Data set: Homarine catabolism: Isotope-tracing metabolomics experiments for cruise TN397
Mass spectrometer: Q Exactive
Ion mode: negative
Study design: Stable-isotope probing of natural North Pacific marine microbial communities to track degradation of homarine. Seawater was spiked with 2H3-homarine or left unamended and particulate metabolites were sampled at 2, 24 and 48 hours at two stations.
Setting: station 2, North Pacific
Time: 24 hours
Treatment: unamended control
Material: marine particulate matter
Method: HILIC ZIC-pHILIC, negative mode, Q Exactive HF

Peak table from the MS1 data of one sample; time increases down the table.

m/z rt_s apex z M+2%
141.018 119 6.8e4 - -
241.072 119 6.2e4 - -
214.145 119 6.0e4 - -
173.118 120 2.0e5 - -
109.065 120 5.3e4 - -
61.043 120 4.6e4 - -
146.054 121 7.8e4 - -
83.043 121 5.1e4 - -
259.082 123 4.9e4 - -
293.151 124 1.1e5 - -
144.068 124 5.1e4 - -
115.039 125 2.2e5 - -
247.119 125 5.1e4 - -
202.127 125 4.2e4 - -
226.964 125 4.1e4 - -
75.008 126 4.9e5 - -
76.987 126 3.0e5 - -
199.061 126 1.2e5 - -
473.282 126 5.1e4 - -
87.044 126 3.9e5 - -
272.162 126 5.5e4 - -
235.109 127 1.3e5 - -
164.899 127 8.7e4 - -
90.970 127 5.1e4 - -
99.008 127 3.8e4 - -
193.108 128 1.9e5 - -
162.902 128 1.4e5 - -
239.113 128 4.2e4 - -
121.028 129 2.6e5 - -
105.055 129 6.2e4 - -
157.011 129 5.8e4 - -
221.154 129 4.9e4 - -
114.935 130 1.1e5 - -
169.086 130 7.1e4 - -
78.918 130 6.5e4 - -
222.970 132 4.8e4 - -
156.996 133 8.1e4 - -
141.055 133 7.6e4 - -
80.024 133 6.1e4 - -
176.057 133 4.3e4 - -
74.990 134 4.2e5 - -
201.124 134 4.1e5 1 -
92.021 134 3.8e5 - -
283.119 134 1.1e5 - -
128.083 134 8.9e4 - -
213.089 134 7.3e4 - -
91.956 134 6.9e4 - -
343.199 134 5.9e4 - -
228.089 134 5.2e4 - -
108.044 134 5.1e4 - -
213.124 134 5.1e4 - -
99.055 134 3.9e4 - -
173.045 135 1.9e5 - -
152.985 135 9.4e4 - -
243.100 135 5.9e4 - -
131.070 135 4.9e4 - -
187.061 136 2.9e5 - -
159.102 136 1.4e5 - -
61.036 136 1.2e5 - -
314.085 136 1.1e5 - -
101.034 136 7.9e4 - -
279.136 136 7.2e4 - -
188.057 136 6.9e4 - -
151.062 136 6.9e4 - -
199.073 136 5.7e4 - -
227.104 136 5.3e4 - -
158.081 136 4.9e4 - -
230.105 136 4.5e4 - -
115.003 136 4.4e4 - -
136.051 137 5.0e5 - -
122.035 137 4.3e5 - -
117.055 137 4.1e5 - -
95.024 137 4.0e5 - -
82.029 137 3.9e5 - -
231.135 137 2.9e5 - -
111.008 137 2.8e5 - -
208.110 137 2.6e5 2 -
61.115 137 2.5e5 - -
99.044 137 1.8e5 - -
125.035 137 1.6e5 - -
219.081 137 1.4e5 - -
143.070 137 1.3e5 - -
61.004 137 1.2e5 - -
201.077 137 1.2e5 - -
113.023 137 1.2e5 - -
302.172 137 9.5e4 - -
164.046 137 7.1e4 - -
112.039 137 6.8e4 - -
185.045 137 6.0e4 - -
158.072 137 5.9e4 - -
85.040 137 5.8e4 - -
97.028 137 5.0e4 - -
238.128 137 4.9e4 - -
113.060 137 4.8e4 - -
197.082 137 4.5e4 - -
203.056 137 4.4e4 - -
149.054 137 3.9e4 - -
187.108 137 4.6e5 - -
186.113 137 3.6e5 - -
129.055 137 3.5e5 - -
